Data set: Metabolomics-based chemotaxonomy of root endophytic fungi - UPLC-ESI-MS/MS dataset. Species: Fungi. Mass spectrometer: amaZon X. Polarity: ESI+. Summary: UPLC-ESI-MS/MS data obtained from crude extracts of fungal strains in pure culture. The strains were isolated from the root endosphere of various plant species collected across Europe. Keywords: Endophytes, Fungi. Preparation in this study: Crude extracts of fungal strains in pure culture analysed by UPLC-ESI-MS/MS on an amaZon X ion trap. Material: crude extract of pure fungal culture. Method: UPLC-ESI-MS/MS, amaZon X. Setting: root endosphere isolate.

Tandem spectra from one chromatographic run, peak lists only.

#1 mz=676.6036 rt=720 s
218.119(116)
219.046(30)
232.095(42)
236.053(45)
250.170(30)
336.146(886)
337.148(155)
338.234(32)
350.197(494)
351.195(115)
352.209(30)
354.151(88)
368.205(25)
449.286(106)
450.207(56)
463.249(315)
464.246(59)
467.226(22)
477.205(28)
481.309(22)
548.363(20)
549.230(468)
550.239(106)
563.260(999)
564.249(283)
632.341(38)
660.457(30)
665.962(22)

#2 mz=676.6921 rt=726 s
196.178(21)
218.084(197)
232.062(34)
236.207(29)
250.020(25)
250.195(23)
336.118(919)
337.105(137)
350.201(638)
351.193(105)
352.182(30)
354.160(130)
368.137(63)
449.223(164)
450.169(41)
463.212(332)
464.276(40)
481.255(31)
549.257(488)
550.255(98)
563.240(999)
564.250(308)
565.242(55)

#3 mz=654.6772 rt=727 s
186.101(45)
196.089(983)
197.100(43)
200.186(45)
210.134(999)
211.137(161)
214.088(440)
215.056(74)
228.131(264)
229.116(84)
371.117(53)
381.217(47)
399.303(47)
427.203(106)
428.246(51)
441.234(253)
442.223(61)
445.122(54)
527.254(466)
528.216(107)
541.267(265)
542.227(109)
578.113(45)
594.152(44)
626.271(240)
635.271(56)
636.328(199)
638.456(72)

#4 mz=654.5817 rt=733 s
196.089(895)
200.177(159)
210.096(708)
214.143(452)
228.146(276)
242.115(295)
381.194(247)
399.181(157)
409.367(158)
441.297(394)
459.233(579)
481.183(188)
483.253(165)
527.320(215)
541.310(489)
542.312(195)
568.403(195)
598.127(189)
607.127(152)
609.400(152)
611.375(164)
615.250(183)
617.118(171)
619.387(216)
635.380(734)
636.350(673)
637.337(999)
638.502(516)

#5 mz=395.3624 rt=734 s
211.086(72)
223.109(52)
227.184(45)
241.149(119)
251.149(257)
253.206(129)
265.137(52)
267.166(114)
269.218(411)
270.207(87)
271.123(79)
281.315(47)
283.209(72)
293.215(407)
294.190(124)
297.233(110)
299.197(51)
307.200(178)
311.219(952)
312.240(240)
325.270(196)
326.190(48)
335.276(94)
337.287(82)
375.266(251)
376.305(86)
377.286(999)
378.280(172)

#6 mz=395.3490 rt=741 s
157.178(232)
199.201(145)
213.046(166)
227.033(106)
251.172(274)
253.236(189)
268.194(267)
269.135(283)
270.209(166)
271.106(279)
281.110(154)
293.060(265)
293.237(284)
303.167(256)
307.196(421)
311.235(666)
312.970(136)
324.116(112)
325.230(377)
328.678(151)
336.151(115)
349.166(144)
353.207(224)
364.119(208)
366.305(118)
376.352(350)
377.295(999)
378.293(135)

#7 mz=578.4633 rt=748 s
171.073(30)
236.084(999)
237.053(87)
237.952(54)
239.052(28)
241.020(35)
272.127(33)
294.039(70)
295.115(33)
372.772(30)
378.263(44)
397.270(50)
405.262(30)
421.241(27)
433.305(49)
437.367(30)
458.283(39)
466.359(30)
467.180(29)
476.391(56)
505.210(42)
506.365(28)
515.400(33)
519.259(44)
531.277(29)
532.286(170)
539.137(40)
560.394(131)

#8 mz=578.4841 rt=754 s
236.018(999)
294.174(116)
339.143(440)
365.251(144)
385.239(115)
405.160(137)
407.168(170)
416.299(171)
433.325(209)
434.301(135)
437.254(141)
449.235(170)
454.279(172)
463.331(122)
476.312(159)
477.284(122)
501.266(128)
505.258(122)
519.363(216)
532.385(127)
536.295(135)
541.062(147)
555.010(140)
559.245(357)
560.325(317)
561.186(241)
562.204(161)
568.356(133)

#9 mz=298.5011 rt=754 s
142.085(67)
157.085(131)
159.053(144)
172.959(175)
187.072(340)
194.109(90)
195.061(276)
212.147(183)
223.114(83)
227.115(575)
234.053(156)
240.115(106)
240.898(531)
255.084(350)
255.313(306)
261.161(662)
262.271(250)
263.257(422)
266.115(148)
269.149(162)
278.240(257)
279.169(999)
280.071(363)
281.303(249)
287.146(204)
295.115(318)

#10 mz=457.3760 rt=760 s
168.974(156)
173.165(161)
187.205(201)
189.127(157)
215.124(201)
261.117(213)
267.075(213)
269.210(212)
315.149(170)
366.451(213)
385.075(240)
393.337(375)
394.309(328)
396.243(249)
399.239(159)
409.176(284)
410.159(199)
412.295(374)
413.181(233)
421.293(764)
422.273(201)
424.366(163)
437.373(371)
437.692(175)
438.369(972)
439.248(999)
440.337(480)
441.316(203)

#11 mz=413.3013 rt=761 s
217.236(102)
227.063(90)
233.134(209)
234.981(110)
237.118(82)
244.955(306)
255.025(132)
259.076(203)
272.982(219)
283.050(83)
285.119(92)
287.080(282)
301.005(91)
315.085(108)
327.220(72)
329.194(131)
338.165(96)
357.045(118)
371.127(175)
375.253(147)
377.186(101)
383.226(103)
392.966(81)
393.246(999)
394.287(336)
395.347(317)
396.442(109)
397.099(121)

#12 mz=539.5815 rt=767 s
283.167(23)
301.105(53)
392.212(56)
409.259(847)
410.262(224)
411.316(58)
419.198(30)
437.237(179)
438.325(22)
465.250(999)
466.244(230)
467.225(96)
491.271(134)
492.291(20)
521.279(896)
522.272(269)
522.451(47)
523.317(103)

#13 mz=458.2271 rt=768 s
212.239(242)
256.049(21)
270.120(23)
322.147(23)
366.395(999)
367.417(297)
412.376(28)
438.265(44)
438.510(26)
440.419(28)

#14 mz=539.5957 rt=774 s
255.112(57)
282.209(61)
301.020(82)
327.164(267)
329.168(73)
409.292(785)
410.277(163)
411.198(60)
436.385(58)
437.210(124)
458.180(62)
461.147(64)
465.246(877)
466.267(311)
467.281(56)
479.273(80)
480.376(66)
481.146(126)
482.317(64)
491.343(209)
492.360(61)
493.177(73)
505.344(185)
512.772(61)
520.399(211)
521.310(999)
522.305(431)
523.289(406)

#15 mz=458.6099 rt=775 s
212.227(252)
213.209(80)
225.164(61)
261.067(62)
271.249(72)
296.210(62)
301.104(58)
311.298(56)
315.076(78)
315.378(83)
331.178(61)
339.276(74)
344.330(69)
366.439(999)
367.452(285)
373.086(67)
395.126(104)
397.171(78)
398.158(118)
399.293(102)
414.177(74)
421.252(163)
435.963(55)
439.262(447)
440.268(286)
440.475(75)
441.229(357)
442.382(133)

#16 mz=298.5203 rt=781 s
109.115(140)
123.129(91)
142.060(98)
144.965(116)
149.135(227)
173.053(101)
175.166(82)
182.084(77)
184.979(192)
185.189(77)
203.147(171)
204.991(163)
223.067(117)
227.044(136)
227.920(145)
228.276(108)
240.990(74)
241.244(86)
242.146(133)
252.960(92)
261.117(160)
261.314(316)
278.147(159)
279.160(999)
279.303(339)
280.109(168)
280.336(133)
280.960(120)

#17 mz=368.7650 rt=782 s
145.178(210)
163.146(233)
166.022(209)
177.024(177)
187.053(235)
195.106(313)
196.178(160)
197.178(164)
211.058(183)
213.178(220)
240.272(171)
249.147(233)
268.991(199)
272.959(195)
273.247(188)
277.179(244)
281.084(193)
295.027(304)
307.093(247)
315.278(210)
324.270(999)
325.289(273)
327.120(367)
331.178(173)
349.375(399)
351.149(234)
352.237(260)
360.874(195)

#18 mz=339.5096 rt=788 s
113.110(28)
125.104(38)
143.173(32)
149.164(46)
157.157(61)
163.181(67)
167.144(59)
171.137(55)
177.184(41)
181.118(31)
185.177(70)
191.158(68)
195.138(40)
199.139(68)
205.201(36)
213.122(78)
219.177(59)
227.220(85)
237.195(58)
241.183(81)
255.105(95)
265.229(43)
269.188(79)
283.292(36)
303.307(283)
304.341(84)
321.286(999)
322.306(133)

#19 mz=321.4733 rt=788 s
107.095(32)
109.105(109)
111.113(67)
121.110(49)
149.124(55)
150.093(27)
163.150(27)
177.170(27)
179.151(47)
181.003(25)
191.213(24)
205.188(46)
219.201(24)
233.137(37)
261.180(31)
303.284(999)
304.292(123)

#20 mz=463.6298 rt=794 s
179.034(140)
215.235(107)
294.336(134)
314.957(105)
321.272(96)
329.241(90)
336.912(96)
337.169(83)
350.190(122)
350.898(99)
355.168(999)
355.285(148)
356.103(117)
356.303(103)
363.092(89)
373.124(86)
375.283(81)
403.313(86)
419.142(111)
427.383(214)
428.261(94)
432.178(90)
433.772(133)
444.310(253)
445.310(298)
446.197(282)
447.370(285)
454.295(92)

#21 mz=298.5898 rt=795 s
137.053(292)
171.010(673)
184.890(275)
185.111(341)
191.053(415)
197.147(235)
213.053(186)
225.178(280)
256.082(399)
257.210(456)
261.303(178)
263.272(458)
270.318(577)
277.985(231)
278.181(206)
279.164(999)

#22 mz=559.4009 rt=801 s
239.001(26)
265.035(20)
276.125(25)
278.048(24)
307.273(26)
391.330(44)
435.302(31)
439.330(999)
440.359(219)
441.281(48)
455.362(55)
471.184(38)
479.282(331)
480.311(51)
499.285(22)
515.423(22)
523.285(40)
539.396(26)
540.323(40)
541.287(26)
543.276(24)
548.768(25)
551.203(36)

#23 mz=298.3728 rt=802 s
120.039(185)
121.035(119)
134.095(557)
148.114(656)
159.127(151)
162.132(213)
163.084(91)
170.069(384)
176.211(127)
186.084(101)
191.085(175)
210.094(999)
210.997(390)
212.129(201)
218.272(247)
225.077(248)
225.858(280)
239.158(121)
252.241(153)
253.054(124)
253.248(175)
256.281(162)
257.022(99)
261.171(100)
270.241(141)
279.163(449)
280.157(225)
296.283(274)

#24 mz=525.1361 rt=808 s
211.048(77)
256.207(41)
283.243(96)
297.201(34)
305.169(33)
313.217(32)
327.048(36)
327.325(54)
365.273(276)
366.314(67)
379.212(28)
381.186(29)
391.232(35)
403.245(137)
404.446(28)
463.270(999)
464.250(244)
465.336(63)
479.278(34)
480.321(28)
481.266(36)
485.198(36)
500.087(25)
505.257(75)
506.436(113)
507.197(39)
508.320(145)
509.278(84)

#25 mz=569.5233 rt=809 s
255.170(297)
257.208(195)
287.114(900)
327.162(340)
339.331(231)
371.160(476)
383.188(297)
387.158(220)
389.221(233)
395.086(266)
413.168(202)
439.308(417)
469.268(207)
491.330(352)
495.317(272)
513.183(432)
521.470(199)
523.194(269)
525.323(259)
531.326(230)
534.563(299)
549.343(456)
549.831(241)
550.461(885)
550.975(297)
551.361(817)
552.387(999)
553.293(658)

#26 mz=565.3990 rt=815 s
169.084(96)
181.016(513)
194.999(414)
196.949(96)
274.195(165)
317.235(999)
318.269(92)
333.253(725)
334.273(191)
335.150(110)
354.117(96)
387.174(152)
403.300(95)
405.257(111)
417.267(99)
419.240(167)
433.322(406)
434.081(156)
447.294(518)
448.228(122)
461.216(90)
498.128(104)
503.309(91)
535.328(92)
545.306(139)
546.422(115)
548.399(147)
563.317(104)

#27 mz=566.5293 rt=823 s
237.036(79)
237.897(60)
265.038(143)
313.195(68)
317.058(85)
341.330(551)
342.110(70)
387.206(999)
387.849(229)
388.213(242)
388.678(162)
415.153(81)
419.154(177)
435.163(59)
439.363(142)
447.241(78)
481.192(83)
485.147(70)
489.275(79)
497.328(171)
507.204(228)
517.073(126)
527.209(73)
547.331(147)
548.496(131)
550.506(65)
551.012(163)
551.350(600)

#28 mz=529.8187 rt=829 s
215.053(397)
231.066(259)
296.178(273)
298.132(594)
301.085(260)
305.176(522)
349.178(989)
351.334(388)
361.303(244)
409.336(441)
424.303(397)
461.084(321)
464.317(303)
469.240(341)
471.460(526)
474.553(380)
481.084(285)
482.147(304)
483.429(300)
485.321(912)
487.116(463)
488.241(227)
509.367(512)
511.054(999)
511.461(344)
512.225(328)
516.054(467)
521.366(434)

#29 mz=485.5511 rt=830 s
171.155(256)
197.056(201)
227.021(384)
228.146(171)
234.272(288)
255.115(999)
261.046(413)
282.168(233)
296.272(313)
298.147(501)
302.084(189)
341.143(332)
384.397(321)
415.303(284)
439.117(187)
441.271(413)
461.234(230)
461.467(180)
465.123(566)
465.281(413)
466.324(975)
467.160(312)
469.394(340)
481.247(350)
481.393(223)
482.257(234)
483.219(348)
483.368(227)

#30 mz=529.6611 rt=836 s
156.960(190)
159.061(241)
191.016(199)
195.033(426)
201.121(310)
281.132(643)
283.168(999)
297.135(302)
298.214(321)
299.227(196)
302.175(228)
340.178(193)
342.156(210)
360.414(866)
367.175(222)
388.459(243)
425.241(165)
443.101(221)
469.427(172)
481.464(223)
484.244(260)
485.209(197)
508.485(204)
509.792(201)
510.304(186)
511.332(587)
512.302(331)
513.290(223)

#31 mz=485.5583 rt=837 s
189.960(419)
228.961(472)
255.066(664)
261.192(297)
295.204(540)
313.268(476)
315.028(293)
329.198(336)
339.276(326)
352.178(299)
364.178(337)
367.225(341)
383.275(314)
394.333(572)
395.272(315)
417.054(297)
427.240(487)
439.287(338)
440.866(314)
455.163(337)
466.233(654)
466.464(374)
466.659(320)
467.042(999)
467.391(614)
468.320(636)
469.336(314)
480.701(338)

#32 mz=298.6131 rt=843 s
109.084(111)
111.115(126)
147.021(105)
158.178(54)
173.116(69)
181.178(82)
188.115(207)
200.147(88)
201.084(76)
203.084(255)
209.209(86)
213.202(110)
219.147(225)
227.240(123)
228.115(190)
243.178(74)
252.867(169)
254.210(205)
263.053(93)
268.178(68)
277.991(81)
279.251(999)
280.056(258)
281.145(84)

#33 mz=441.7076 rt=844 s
159.133(343)
163.142(294)
175.097(328)
187.155(355)
189.140(426)
190.198(287)
217.111(350)
219.139(346)
233.105(746)
234.175(434)
235.158(324)
275.143(323)
283.166(351)
287.188(328)
301.148(555)
302.106(310)
315.186(396)
323.184(775)
331.192(340)
337.190(650)
338.131(421)
345.229(850)
353.155(999)
355.178(467)
379.340(381)
421.301(628)
422.439(528)
423.341(670)

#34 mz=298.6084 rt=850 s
109.106(999)
111.021(123)
121.011(329)
123.147(181)
139.078(54)
143.081(26)
147.021(217)
154.053(160)
158.207(953)
168.084(597)
170.928(251)
175.115(71)
198.116(380)
212.989(115)
238.116(469)
239.053(585)
241.132(336)
243.240(302)
252.824(26)
261.218(671)
270.132(286)
271.802(210)
274.710(288)
280.147(338)
282.210(229)
283.209(253)
296.178(464)

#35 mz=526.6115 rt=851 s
265.158(120)
270.262(999)
271.294(235)
282.210(127)
283.273(227)
284.261(93)
300.265(173)
327.147(274)
328.188(95)
373.268(62)
379.316(80)
393.210(147)
397.228(97)
411.296(61)
415.229(62)
465.216(70)
467.422(107)
479.243(67)
482.326(76)
483.247(62)
484.109(365)
485.091(90)
504.920(63)
507.367(257)
508.325(176)
508.568(86)
509.344(392)
510.358(175)

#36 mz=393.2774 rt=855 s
113.072(225)
121.065(144)
149.009(999)
150.031(276)
151.041(77)
152.147(64)
167.041(153)
219.053(131)
223.116(48)
239.178(60)
259.963(197)
260.940(178)
265.177(144)
268.298(115)
278.990(46)
279.202(125)
280.111(248)
281.153(745)
282.108(112)
302.178(52)
307.084(45)
329.397(50)
335.147(62)
347.118(38)
351.397(43)
373.304(64)
375.341(144)
376.811(85)

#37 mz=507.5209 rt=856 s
195.068(604)
196.081(95)
221.144(100)
225.116(79)
251.077(981)
251.998(126)
256.270(281)
268.300(197)
270.304(771)
271.253(176)
279.303(218)
284.306(999)
285.238(85)
298.316(633)
311.297(287)
313.326(263)
331.220(93)
349.124(202)
373.134(117)
379.213(104)
381.155(80)
389.116(117)
446.335(88)
461.268(207)
463.231(220)
488.329(139)
489.324(148)
490.335(181)

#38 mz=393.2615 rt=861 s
134.147(24)
141.059(28)
148.976(999)
149.984(113)
167.037(252)
189.181(27)
201.147(24)
211.103(29)
219.116(25)
224.007(24)
226.136(25)
249.085(31)
251.136(28)
253.128(37)
260.245(77)
260.939(83)
263.206(68)
265.086(38)
267.162(67)
268.178(87)
278.973(484)
279.996(79)
281.117(209)
347.210(32)
373.213(33)
374.340(44)
375.261(64)
376.262(31)

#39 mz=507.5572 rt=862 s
267.123(226)
284.298(250)
297.145(172)
299.228(199)
333.182(186)
341.235(189)
349.099(337)
350.115(302)
364.142(277)
379.257(617)
380.207(168)
381.110(292)
393.266(170)
421.221(216)
422.241(238)
433.260(169)
435.287(258)
438.340(192)
441.211(191)
448.259(148)
449.416(185)
461.132(161)
463.342(627)
473.319(172)
488.348(381)
489.202(174)
491.245(999)
498.009(281)

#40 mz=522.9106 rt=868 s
205.897(33)
213.210(21)
219.023(22)
253.022(33)
255.057(37)
270.327(522)
271.327(106)
296.316(45)
298.329(999)
299.317(249)
306.366(21)
308.803(37)
311.210(24)
317.116(21)
350.147(32)
351.183(20)
369.428(23)
380.678(102)
435.178(22)
461.208(21)
472.272(21)
473.277(25)
480.125(21)
481.391(21)
487.272(34)
503.279(39)
503.467(23)

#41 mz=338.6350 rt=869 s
111.063(123)
123.112(47)
125.109(48)
135.081(131)
137.112(48)
139.140(65)
149.137(105)
153.106(101)
163.139(81)
191.158(81)
195.181(54)
197.068(46)
198.179(79)
199.204(43)
212.215(49)
219.237(46)
223.208(87)
226.248(49)
237.176(54)
247.202(84)
265.191(64)
268.333(52)
282.263(86)
303.280(963)
304.322(130)
320.159(41)
321.270(999)
322.254(215)

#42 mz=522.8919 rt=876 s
175.047(70)
190.991(72)
271.325(215)
297.119(276)
298.370(999)
299.258(170)
347.273(67)
349.203(77)
351.178(116)
374.205(167)
375.421(88)
391.130(93)
394.324(110)
402.398(71)
406.352(78)
411.279(96)
417.312(111)
419.281(113)
440.158(72)
465.322(639)
477.294(191)
502.992(67)
503.365(147)
504.498(91)
504.747(90)
505.383(144)
506.344(168)
507.356(74)

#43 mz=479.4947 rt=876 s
184.153(118)
197.099(999)
198.213(58)
215.085(431)
222.082(91)
230.991(52)
256.962(56)
264.054(82)
267.147(98)
269.178(55)
278.232(51)
296.178(113)
308.203(67)
339.273(103)
340.959(71)
351.151(55)
374.428(81)
375.429(67)
377.178(60)
378.307(106)
411.801(58)
434.266(72)
435.355(78)
439.067(68)
443.322(130)
446.193(53)
460.482(84)
462.307(99)

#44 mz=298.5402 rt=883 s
125.085(244)
137.144(999)
171.088(874)
186.125(23)
197.834(430)
199.144(195)
253.167(603)
254.142(88)
267.077(200)
279.186(492)
279.992(523)

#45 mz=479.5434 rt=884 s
197.080(999)
198.113(59)
212.178(70)
229.037(99)
239.214(130)
245.991(61)
247.136(58)
278.029(67)
311.060(95)
336.273(121)
337.206(96)
349.172(97)
352.116(57)
365.111(90)
368.230(99)
404.772(60)
411.102(59)
419.254(94)
421.420(59)
422.210(90)
433.320(221)
435.327(263)
441.427(74)
460.186(75)
461.036(118)
461.351(252)
462.332(140)
463.233(80)

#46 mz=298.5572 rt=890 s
107.147(483)
209.053(618)
268.115(193)
268.961(808)
270.286(999)
278.113(181)
279.079(908)
281.334(199)

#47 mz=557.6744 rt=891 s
215.176(288)
256.147(479)
265.305(274)
272.327(363)
274.147(431)
284.148(259)
352.345(999)
357.305(295)
368.084(349)
373.294(296)
384.272(441)
431.352(310)
455.866(321)
510.903(246)
512.518(291)
513.329(303)
514.362(420)
522.303(300)
537.268(305)
538.622(294)
539.146(408)
540.425(475)
541.352(337)
547.562(249)
551.559(247)
553.334(365)
553.607(282)
555.412(383)

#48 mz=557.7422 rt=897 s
177.105(178)
240.272(164)
265.134(164)
273.101(264)
277.217(193)
278.021(213)
283.118(184)
290.116(189)
371.194(760)
372.216(190)
420.071(226)
427.299(195)
431.295(227)
453.087(164)
458.267(164)
474.329(162)
483.381(247)
488.262(223)
497.276(647)
498.262(232)
499.298(178)
511.273(162)
520.357(190)
527.334(168)
538.312(165)
539.355(999)
540.312(217)
541.200(180)

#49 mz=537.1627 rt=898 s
197.071(83)
213.059(40)
214.027(25)
221.999(25)
253.149(53)
255.123(999)
256.140(123)
285.131(30)
349.213(22)
375.317(22)
407.225(92)
408.242(25)
423.221(21)
433.336(52)
434.350(35)
447.289(23)
477.141(26)
477.383(43)
479.426(55)
491.369(159)
517.492(21)
518.496(57)
521.138(23)

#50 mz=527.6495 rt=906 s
197.061(139)
213.134(102)
220.897(101)
255.115(765)
256.140(216)
283.217(102)
323.010(125)
327.165(999)
328.300(153)
353.085(112)
428.263(88)
443.366(186)
444.262(118)
451.261(101)
453.428(92)
460.226(106)
463.462(135)
472.322(110)
480.981(112)
481.200(98)
482.366(108)
491.418(185)
493.332(160)
508.153(94)
509.310(956)
510.273(438)
511.396(639)
525.337(440)

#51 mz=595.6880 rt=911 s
213.075(23)
255.109(242)
256.210(59)
271.148(146)
272.106(26)
313.166(999)
314.167(85)
315.158(20)
